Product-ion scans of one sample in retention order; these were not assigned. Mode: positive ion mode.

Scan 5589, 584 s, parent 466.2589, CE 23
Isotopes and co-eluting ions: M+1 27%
403.4313:999 314.6595:884 136.8696:852 203.8457:843 95.1200:839 252.8520:816 183.9301:794

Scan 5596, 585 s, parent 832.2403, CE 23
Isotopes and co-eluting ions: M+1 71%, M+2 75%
355.0696:999 184.0735:958 356.0711:539 299.0624:492 202.0887:245 429.0892:205 183.1785:147 96.9086:142 591.5717:140 498.1168:137 393.8418:136 430.0927:134 281.0510:133 178.8084:133

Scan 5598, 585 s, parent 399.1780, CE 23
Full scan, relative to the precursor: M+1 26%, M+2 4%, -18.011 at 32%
399.1775:999 134.1174:16 116.1069:9 380.3513:9 381.3572:6 81.0698:5

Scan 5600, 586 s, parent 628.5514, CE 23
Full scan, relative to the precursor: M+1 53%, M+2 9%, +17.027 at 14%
469.7448:999 283.0853:970 128.8380:969 141.1559:917

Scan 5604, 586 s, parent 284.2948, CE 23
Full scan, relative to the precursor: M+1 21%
284.2946:999

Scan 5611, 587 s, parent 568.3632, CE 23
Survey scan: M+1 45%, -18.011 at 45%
347.3876:999 162.1059:935 399.1502:908 457.2189:893 171.9118:882

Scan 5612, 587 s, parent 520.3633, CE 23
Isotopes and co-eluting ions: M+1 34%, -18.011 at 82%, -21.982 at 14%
246.8504:999 129.8982:843 66.9325:816 373.8333:799 158.9013:753

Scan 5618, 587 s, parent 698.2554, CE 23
509.4558:999 102.1277:687 537.4881:546 481.4246:472 397.3315:442 453.3940:351 239.0951:284 295.1034:270 221.0843:269 425.3642:253 369.1205:180 312.2966:162 646.0857:126 575.0178:115

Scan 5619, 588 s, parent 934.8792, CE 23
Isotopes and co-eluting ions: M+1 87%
934.8801:999 311.2939:344 283.2631:236 102.1279:105 202.0886:53 228.9312:51 769.7916:43 144.0889:42 432.8536:40 568.8841:39 397.9278:37 185.7750:37 370.8341:37 154.1834:34

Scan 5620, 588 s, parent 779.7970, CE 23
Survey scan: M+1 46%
184.0734:999 176.0881:37

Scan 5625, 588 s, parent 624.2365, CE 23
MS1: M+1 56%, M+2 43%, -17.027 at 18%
295.1021:999 474.8147:957 239.0944:937 615.8394:866 147.8611:801 220.1650:761 593.0115:741 149.1604:651 111.0772:641

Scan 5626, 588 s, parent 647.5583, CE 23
647.5652:999 281.6900:70 342.3622:59 186.9915:57

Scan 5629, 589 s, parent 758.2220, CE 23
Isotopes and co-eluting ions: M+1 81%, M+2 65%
299.0617:999 429.0883:623 184.0733:611 503.1073:590 415.0366:415 355.0701:372 281.0505:359 359.0286:324 239.0953:221 221.0846:207 149.0454:130 225.0435:117 167.0558:105 341.0188:104

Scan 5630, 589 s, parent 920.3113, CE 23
295.1027:999 239.0944:832 221.0840:768 369.1225:636 299.0620:435 225.0434:366 313.1147:207 102.1276:178 202.0657:176 856.5002:156 281.0514:146 802.0137:141 830.8864:130 475.2435:125

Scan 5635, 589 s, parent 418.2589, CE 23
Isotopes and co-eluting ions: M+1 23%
202.0654:999 418.2558:751 221.7897:711 153.1779:695 239.9408:676 86.0258:652 132.1089:652

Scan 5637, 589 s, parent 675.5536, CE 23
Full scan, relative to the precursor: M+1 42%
675.5481:999 89.0598:23 658.6169:19 593.4728:19 212.0626:18

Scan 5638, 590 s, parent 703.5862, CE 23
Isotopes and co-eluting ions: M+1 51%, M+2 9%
703.5842:999 184.0734:26 512.0963:6 123.9139:6 375.0553:6 674.2319:5 369.1044:5 415.2579:5

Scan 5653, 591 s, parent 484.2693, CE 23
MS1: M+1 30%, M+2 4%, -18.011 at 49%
484.2743:999 399.1771:215 467.3568:185 133.0860:140 312.3360:103 154.8410:98 209.1175:92 400.9430:84 140.0414:84 376.7472:83

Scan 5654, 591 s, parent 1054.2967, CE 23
355.0699:999 299.0616:484 356.0705:443 429.0884:298 239.0950:289 221.0844:246 281.0516:209 359.0301:190 430.0887:177 415.0373:166 300.0622:157 225.0424:153 149.0447:140 295.1029:122

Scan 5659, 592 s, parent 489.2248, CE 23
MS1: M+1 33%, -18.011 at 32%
489.2251:999 433.2521:29 377.1870:18 65.8935:14 161.9270:13 68.9045:13 442.4038:13 176.0385:13 73.9344:11 202.9141:11

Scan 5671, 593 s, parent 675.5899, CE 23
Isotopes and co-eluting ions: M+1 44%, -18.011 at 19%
675.5942:999 202.0654:8 588.8230:6 109.1067:5 559.7819:5 180.9986:5

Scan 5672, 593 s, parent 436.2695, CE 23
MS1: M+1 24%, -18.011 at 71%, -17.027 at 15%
181.0774:999 154.1758:910 81.0416:907 205.1430:890 54.0807:852 238.0001:794

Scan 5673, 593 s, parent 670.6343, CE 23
509.4555:999 481.4248:945 102.1276:775 453.3929:584 369.2996:344 425.3621:339 397.3322:332 567.9421:163 184.9261:140 227.8610:137

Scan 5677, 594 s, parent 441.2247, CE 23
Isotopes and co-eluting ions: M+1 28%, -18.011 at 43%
441.2244:999 310.6770:9 156.1591:8 81.0646:7 77.0778:7 109.0531:7 194.0495:7

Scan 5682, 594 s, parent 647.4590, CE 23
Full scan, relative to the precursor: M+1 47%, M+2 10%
647.4589:999 441.2928:11

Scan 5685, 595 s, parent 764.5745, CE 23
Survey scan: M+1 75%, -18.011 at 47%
102.1277:999 663.4532:177 184.0737:126 607.3906:97 184.0647:36 491.3721:32 127.9892:30 494.4285:30

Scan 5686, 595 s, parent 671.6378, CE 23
510.4607:999 102.1277:830 454.3966:749 509.4563:514 477.3653:400 453.3943:390 463.6863:386 363.6885:366 138.9505:363 570.4678:352 171.8606:347 469.9521:346

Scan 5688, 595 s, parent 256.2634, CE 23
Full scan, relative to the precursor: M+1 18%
256.2632:999 256.1857:7

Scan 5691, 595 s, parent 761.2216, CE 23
184.0733:999 299.0621:68 301.0599:49 300.0621:46 416.0372:36 80.9480:34

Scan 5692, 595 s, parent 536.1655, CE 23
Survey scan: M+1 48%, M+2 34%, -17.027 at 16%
299.0619:999 415.0363:503 503.1064:410 281.0504:249 269.6985:224 357.2992:221 249.8152:211 59.0454:198 220.8125:189 381.3427:180 239.0951:179

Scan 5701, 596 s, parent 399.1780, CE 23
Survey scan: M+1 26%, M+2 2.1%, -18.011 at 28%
399.1776:999 134.1174:16 116.1067:11 380.3518:9 381.3552:7 57.0700:5

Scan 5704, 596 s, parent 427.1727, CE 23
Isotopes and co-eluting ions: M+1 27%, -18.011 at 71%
427.1728:999 202.0656:54 347.2195:36 247.7805:30 292.7289:30 158.1203:28 95.9157:28

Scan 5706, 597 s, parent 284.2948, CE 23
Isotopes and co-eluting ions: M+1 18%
284.2946:999

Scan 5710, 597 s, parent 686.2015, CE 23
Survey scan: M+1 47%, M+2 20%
431.0862:999 429.0882:506 355.0697:341 357.0685:341 359.0289:325 430.0882:279 361.0256:269 686.2020:203 356.0700:197 239.0950:145 360.0294:139 587.5038:112 221.0842:91 343.0167:87

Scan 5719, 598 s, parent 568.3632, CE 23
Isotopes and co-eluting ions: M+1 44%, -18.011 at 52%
483.2715:999 119.0642:411 510.9542:406 559.3301:396 216.8531:395

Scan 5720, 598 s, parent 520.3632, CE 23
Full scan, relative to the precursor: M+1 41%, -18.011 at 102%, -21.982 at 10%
61.0057:999 130.3153:998 144.7417:946 64.9178:932 212.6888:923 137.0224:891 160.7710:873 89.3831:866

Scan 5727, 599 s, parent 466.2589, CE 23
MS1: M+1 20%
303.3595:999 268.9866:943 286.1930:906 52.9522:838 59.9235:757

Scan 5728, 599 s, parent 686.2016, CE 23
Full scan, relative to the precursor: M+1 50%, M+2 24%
432.0862:999 430.0885:839 431.0876:727 356.0708:386 355.0710:283 361.0271:256 357.0675:253 650.8363:210 358.0678:206 336.9330:205 360.0288:202 338.4075:192 80.8810:182 512.3042:181

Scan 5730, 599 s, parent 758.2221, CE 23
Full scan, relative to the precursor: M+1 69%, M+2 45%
299.0615:999 429.0889:633 503.1075:546 415.0367:445 281.0512:417 184.0733:410 355.0697:401 359.0283:341 239.0954:221 221.0845:141 225.0433:119 149.0453:89 341.0179:85 167.0556:83

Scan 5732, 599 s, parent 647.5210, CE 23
647.5196:999 441.2915:119

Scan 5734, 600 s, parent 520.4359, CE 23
299.0607:999 286.1643:949 309.3196:903 216.8967:806 93.9504:799 134.0977:775 312.7056:770 495.9103:766 192.1075:747 181.8466:741 94.0605:693 294.8364:687

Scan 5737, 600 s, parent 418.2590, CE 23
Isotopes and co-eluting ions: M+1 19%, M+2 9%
308.0850:999 84.0377:964 418.2556:961 351.8891:870 254.2387:857 79.9183:809

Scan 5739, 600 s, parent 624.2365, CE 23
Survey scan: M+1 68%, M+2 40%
202.0655:999 295.1035:736 469.6929:677 131.0513:658 407.4147:629 134.1447:625 347.9714:555

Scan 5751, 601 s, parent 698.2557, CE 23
509.4553:999 537.4879:959 102.1275:800 481.4249:646 397.3315:548 453.3940:440 239.0950:432 369.1227:404 295.1031:326 221.0843:307 425.3644:298 202.0656:204 632.4323:173 335.3338:160

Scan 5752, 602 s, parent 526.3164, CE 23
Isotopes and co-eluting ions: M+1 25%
327.2005:999 133.0863:482 148.8774:451 261.0757:444 274.2770:426 99.8603:422 72.9680:421 334.8544:407 116.9327:371

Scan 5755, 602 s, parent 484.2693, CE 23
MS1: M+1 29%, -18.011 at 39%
484.2745:999 399.1773:209 467.3573:168 418.3235:81 345.1012:75 435.7614:75 390.9341:71 54.0669:67 76.9230:67

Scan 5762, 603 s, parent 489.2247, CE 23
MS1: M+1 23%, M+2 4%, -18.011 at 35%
489.2253:999 433.2491:30 377.1893:20 479.1232:14 200.1760:14 101.9219:14 367.3581:14

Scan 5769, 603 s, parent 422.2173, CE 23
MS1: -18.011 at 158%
202.0656:999 226.0440:673 65.0220:582 96.1134:563

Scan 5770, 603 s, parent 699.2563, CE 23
509.4557:999 102.1276:988 537.4870:554 397.3311:516 510.4590:412 453.3933:365 481.4253:355 538.4905:342 579.5353:333 425.3619:272 601.5159:238 643.5828:139 207.1171:136 692.0571:133

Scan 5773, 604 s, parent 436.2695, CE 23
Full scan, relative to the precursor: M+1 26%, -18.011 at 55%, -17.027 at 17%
94.6784:999 161.4611:990 157.3283:903 61.1878:880 227.3701:850 156.7120:848 358.4873:819 116.7076:817 64.6496:815 73.1325:814 129.8398:803 69.3198:796 86.8028:791 122.4139:779

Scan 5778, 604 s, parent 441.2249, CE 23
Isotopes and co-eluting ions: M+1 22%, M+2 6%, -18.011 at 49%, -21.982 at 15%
441.2244:999 189.8942:10 233.8817:8 183.7748:8 161.8215:8 187.9496:8

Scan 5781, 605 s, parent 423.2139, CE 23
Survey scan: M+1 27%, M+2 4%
423.2142:999 89.0598:21 372.4092:17 167.9034:16 186.0021:16 144.9975:15 58.9890:15 375.3652:15 269.9845:14

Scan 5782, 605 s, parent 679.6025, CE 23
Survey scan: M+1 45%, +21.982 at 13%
679.6015:999 233.1887:16 152.1090:13 511.2444:13 423.3603:13 463.2639:12 125.8798:12 108.0559:12 466.1333:10 107.9666:10

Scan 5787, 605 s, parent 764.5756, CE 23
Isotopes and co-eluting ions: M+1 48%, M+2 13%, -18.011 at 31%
102.1276:999 663.4517:222 184.0737:160 607.3906:146 81.9366:42 251.9977:41 85.1013:39 82.0439:36

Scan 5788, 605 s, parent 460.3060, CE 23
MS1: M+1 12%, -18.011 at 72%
55.7746:999 108.9737:919 94.8165:906

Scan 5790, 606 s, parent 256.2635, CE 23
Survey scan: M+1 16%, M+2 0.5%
256.2633:999

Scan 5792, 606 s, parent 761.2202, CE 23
184.0733:999 506.1053:62 300.0621:59 299.0618:53 417.0346:50 301.0600:41 185.0769:34 432.0876:31 355.0703:30 430.0904:30

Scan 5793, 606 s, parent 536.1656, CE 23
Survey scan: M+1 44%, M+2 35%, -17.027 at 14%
299.0622:999 415.0385:496 503.1088:329 281.0514:298 423.2520:194 504.3159:184 112.9786:161

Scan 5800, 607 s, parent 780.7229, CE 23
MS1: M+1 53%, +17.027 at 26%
184.0730:999 185.0770:198 102.1277:186 130.1519:121 130.1579:121 445.2780:110 564.0289:99 208.8952:94 174.8336:93

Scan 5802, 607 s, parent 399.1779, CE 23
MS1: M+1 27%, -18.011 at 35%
399.1776:999 134.1174:14 116.1069:13 380.3512:10 381.3550:9

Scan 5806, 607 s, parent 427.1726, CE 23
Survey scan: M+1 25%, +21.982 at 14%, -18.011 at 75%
427.1725:999 349.6930:33 417.7089:31 189.0508:30 120.9400:30 221.1946:30 263.1856:29 90.9191:27 167.8617:27

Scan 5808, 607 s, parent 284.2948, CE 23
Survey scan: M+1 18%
284.2946:999

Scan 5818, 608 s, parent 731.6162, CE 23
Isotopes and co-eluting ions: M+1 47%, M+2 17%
731.6155:999 184.0736:23 551.6234:9 413.7138:9 269.0947:8

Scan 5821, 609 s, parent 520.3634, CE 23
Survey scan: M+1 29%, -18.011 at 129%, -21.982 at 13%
324.9522:999 96.8989:975 271.8532:949 184.2308:937

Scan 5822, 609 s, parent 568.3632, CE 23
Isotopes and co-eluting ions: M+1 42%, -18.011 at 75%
472.1607:999 96.5492:955 185.7043:919 123.0792:908 86.1803:864 84.2912:856 87.2533:850 237.6239:815 144.3997:779 84.2069:770 63.2908:754 61.4574:722

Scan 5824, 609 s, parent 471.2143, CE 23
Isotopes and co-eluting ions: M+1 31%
471.2136:999 405.3221:48 311.1256:43 375.9893:42 84.9853:40 101.0786:40 255.0364:39 55.8948:39 62.9278:36 158.9365:34

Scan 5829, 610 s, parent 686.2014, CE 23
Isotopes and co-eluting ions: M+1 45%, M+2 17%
431.0872:999 429.0889:460 430.0896:434 355.0710:312 357.0666:294 361.0258:240 359.0288:198 686.1997:170 356.0710:145 239.0952:130 202.0889:121 221.0842:121 643.5887:102 299.0625:98

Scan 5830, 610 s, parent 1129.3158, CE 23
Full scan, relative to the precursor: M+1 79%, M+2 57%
355.0701:999 429.0888:674 299.0614:502 239.0950:441 221.0843:417 356.0698:399 430.0891:390 431.0867:321 357.0672:310 359.0281:292 225.0420:248 281.0516:226 300.0627:184 341.0183:172

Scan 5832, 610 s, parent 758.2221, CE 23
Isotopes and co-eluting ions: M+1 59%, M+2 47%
299.0617:999 429.0883:575 503.1072:533 355.0699:447 184.0732:434 359.0279:404 415.0361:394 281.0511:320 239.0947:209 221.0842:99 758.2220:94 167.0552:87 149.0452:81 341.0190:80

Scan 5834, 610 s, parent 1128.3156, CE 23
355.0698:999 429.0884:684 299.0620:455 221.0842:328 359.0279:315 239.0944:239 281.0508:178 415.0371:163 225.0428:155 341.0173:148 149.0446:136 295.1032:129 503.1084:117 167.0554:93

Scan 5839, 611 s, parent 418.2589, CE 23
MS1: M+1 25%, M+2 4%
258.8097:999 418.2582:969 342.9417:871 191.9784:817 267.9607:807 115.0555:804 183.1018:799 95.9461:792

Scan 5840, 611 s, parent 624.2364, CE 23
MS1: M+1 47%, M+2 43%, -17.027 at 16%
221.0844:999 440.4320:927 377.3114:856 446.4158:820 158.0642:780 231.0131:720

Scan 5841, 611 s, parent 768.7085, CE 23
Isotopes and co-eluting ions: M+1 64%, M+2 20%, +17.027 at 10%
102.1279:999 184.0738:921 149.0496:646 315.8957:638 524.1532:629 125.9070:599 123.0164:558 702.9240:531 104.1397:529 428.6556:498 84.8664:477

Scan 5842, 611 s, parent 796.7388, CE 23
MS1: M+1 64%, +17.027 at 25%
88.1122:999 102.1278:553 184.0739:538 532.1346:451 381.4239:362 302.8376:349 515.1613:344 376.0060:343 722.0726:329 111.1313:317 102.0272:292

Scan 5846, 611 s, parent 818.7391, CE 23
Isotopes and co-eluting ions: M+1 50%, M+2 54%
102.1276:999 184.0734:98 101.8855:87 257.9305:75 175.1461:75 157.8782:73 86.8834:72 339.0254:72 607.7703:72 324.9032:70

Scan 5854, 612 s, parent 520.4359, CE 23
460.3893:999 240.8529:909 290.0159:909 122.0487:898

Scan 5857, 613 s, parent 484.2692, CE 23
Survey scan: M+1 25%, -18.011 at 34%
484.2748:999 89.0598:185 467.3573:120 202.0657:95 395.8530:75 133.0862:67 177.1130:62 97.0769:59 52.0349:58 95.9863:52

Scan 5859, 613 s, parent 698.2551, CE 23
509.4567:999 102.1277:869 397.3318:620 537.4887:579 295.1039:556 481.4245:502 425.3619:486 369.1223:482 239.0955:402 453.3941:380 221.0851:272 526.0651:187 299.2350:185 426.6937:185

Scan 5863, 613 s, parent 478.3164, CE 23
239.9057:999 421.0686:945 181.1457:939 53.2678:919 69.1384:860 52.3976:838 54.3050:825 65.5332:807 112.2845:768

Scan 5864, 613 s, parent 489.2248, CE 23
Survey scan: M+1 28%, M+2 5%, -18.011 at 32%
489.2254:999 433.2523:29 377.1881:28 88.9783:17 53.0719:15 449.9463:14 136.9911:14 140.8266:13

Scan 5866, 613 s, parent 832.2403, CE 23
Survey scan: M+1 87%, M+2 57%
355.0705:999 356.0717:541 184.0735:363 281.0507:184 416.0379:181 415.0345:151 221.0846:150 299.0611:146 300.0620:145 239.0952:125 188.2173:124 222.0853:118 498.7434:117 742.4353:115

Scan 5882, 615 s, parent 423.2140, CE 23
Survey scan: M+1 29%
423.2140:999 89.0597:23 213.1875:16 60.0214:16 168.8505:15

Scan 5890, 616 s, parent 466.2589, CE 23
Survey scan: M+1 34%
90.9241:999 344.6581:930 231.9093:897

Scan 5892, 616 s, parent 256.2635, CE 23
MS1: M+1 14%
256.2632:999

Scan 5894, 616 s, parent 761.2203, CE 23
184.0734:999 300.0622:89 299.0623:85 185.0773:57 301.0596:50 431.0872:49 430.0891:47 149.0452:45 281.0524:43 418.0350:43 432.0870:40 504.1087:38 335.9182:31

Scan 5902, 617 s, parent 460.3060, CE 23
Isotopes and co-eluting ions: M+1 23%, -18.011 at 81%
440.4841:999 105.0403:970 89.9081:958 343.2534:923 140.0344:909 119.1580:877

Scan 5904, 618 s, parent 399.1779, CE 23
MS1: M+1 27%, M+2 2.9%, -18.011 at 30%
399.1775:999 134.1174:22 116.1069:7 381.3560:6 380.3521:5

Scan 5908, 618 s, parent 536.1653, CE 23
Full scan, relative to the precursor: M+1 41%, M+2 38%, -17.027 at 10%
299.0619:999 281.0514:341 415.0363:325 503.1078:275 231.8783:194 78.8938:182 201.0700:170

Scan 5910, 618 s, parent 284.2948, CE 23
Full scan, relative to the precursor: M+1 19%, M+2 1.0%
284.2946:999

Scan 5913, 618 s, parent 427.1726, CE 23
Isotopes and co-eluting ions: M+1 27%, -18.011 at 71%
427.1725:999 172.8479:30 234.1008:29 360.8019:29 107.9187:28 98.8568:28 250.0657:28 103.0753:27 385.0119:27 308.9781:27 193.1960:27

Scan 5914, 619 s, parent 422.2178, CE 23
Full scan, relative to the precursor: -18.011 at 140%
87.9352:999 109.5374:993 108.4696:922 233.3374:901 109.3166:835 63.5254:819 79.6880:817 91.3200:785 77.6201:784 132.0900:780

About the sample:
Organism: Homo sapiens
Instrument: Thermo Orbitrap Exploris 240
Study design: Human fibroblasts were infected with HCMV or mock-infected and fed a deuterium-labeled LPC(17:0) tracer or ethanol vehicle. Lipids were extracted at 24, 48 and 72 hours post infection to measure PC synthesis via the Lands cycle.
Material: cultured fibroblast cells
Time: 24 hours post infection
Strain: HFF-hTERT fibroblasts
Treatment: mock infection
Sample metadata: infection status: Uninfected
Study: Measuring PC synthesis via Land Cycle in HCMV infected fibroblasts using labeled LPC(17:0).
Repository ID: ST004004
